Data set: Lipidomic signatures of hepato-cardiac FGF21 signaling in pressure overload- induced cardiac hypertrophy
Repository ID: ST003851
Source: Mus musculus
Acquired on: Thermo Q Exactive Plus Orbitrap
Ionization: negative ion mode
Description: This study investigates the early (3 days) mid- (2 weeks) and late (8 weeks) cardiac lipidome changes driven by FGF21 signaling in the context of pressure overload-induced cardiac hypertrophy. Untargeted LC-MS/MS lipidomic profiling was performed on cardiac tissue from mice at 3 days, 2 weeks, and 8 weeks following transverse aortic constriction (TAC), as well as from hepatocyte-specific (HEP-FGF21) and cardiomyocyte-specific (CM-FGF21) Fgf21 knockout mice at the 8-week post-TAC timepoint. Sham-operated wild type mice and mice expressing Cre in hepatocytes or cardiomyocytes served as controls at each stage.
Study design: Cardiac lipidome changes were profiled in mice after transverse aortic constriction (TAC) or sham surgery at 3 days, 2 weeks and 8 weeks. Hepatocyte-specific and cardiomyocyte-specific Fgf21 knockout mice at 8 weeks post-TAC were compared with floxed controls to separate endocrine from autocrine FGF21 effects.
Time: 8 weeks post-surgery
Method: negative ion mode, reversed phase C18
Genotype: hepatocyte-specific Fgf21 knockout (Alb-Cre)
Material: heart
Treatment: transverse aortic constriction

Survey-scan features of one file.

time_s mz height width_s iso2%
7 161.893 3.1e5 6 -
10 184.889 3.8e5 3 -
13 210.848 7.1e4 4 -
16 184.889 4.0e5 10 -
16 218.877 1.4e5 7 -
18 178.858 1.2e5 19 -
21 210.848 7.5e4 8 -
22 176.858 8.8e4 12 -
22 244.903 6.3e4 13 -
26 218.877 1.1e5 7 -
27 184.889 4.0e5 7 -
31 178.855 2.9e5 7 -
31 184.858 2.8e5 9 -
31 181.856 2.8e5 8 -
31 212.845 2.6e5 9 -
31 152.885 2.3e5 13 -
31 218.824 2.0e5 9 -
31 216.848 1.9e5 10 -
31 213.846 1.7e5 13 -
33 238.932 2.9e5 7 -
33 156.980 1.8e5 12 -
35 207.010 2.2e5 11 -
35 173.003 7.1e4 7 -
35 215.091 6.3e4 9 -
37 187.097 3.8e5 8 -
37 171.065 3.6e5 10 -
37 240.911 2.5e5 30 -
37 218.877 2.3e5 15 -
37 184.863 2.3e5 12 -
37 173.081 2.1e5 10 -
37 176.886 1.5e5 9 -
37 211.097 1.4e5 6 -
37 158.919 8.8e4 8 -
37 186.986 8.3e4 6 -
37 174.887 7.2e4 23 -
39 160.885 3.1e5 12 -
39 274.957 1.8e5 7 -
39 244.904 1.2e5 21 -
39 173.029 9.8e4 8 -
41 289.949 3.0e5 7 -
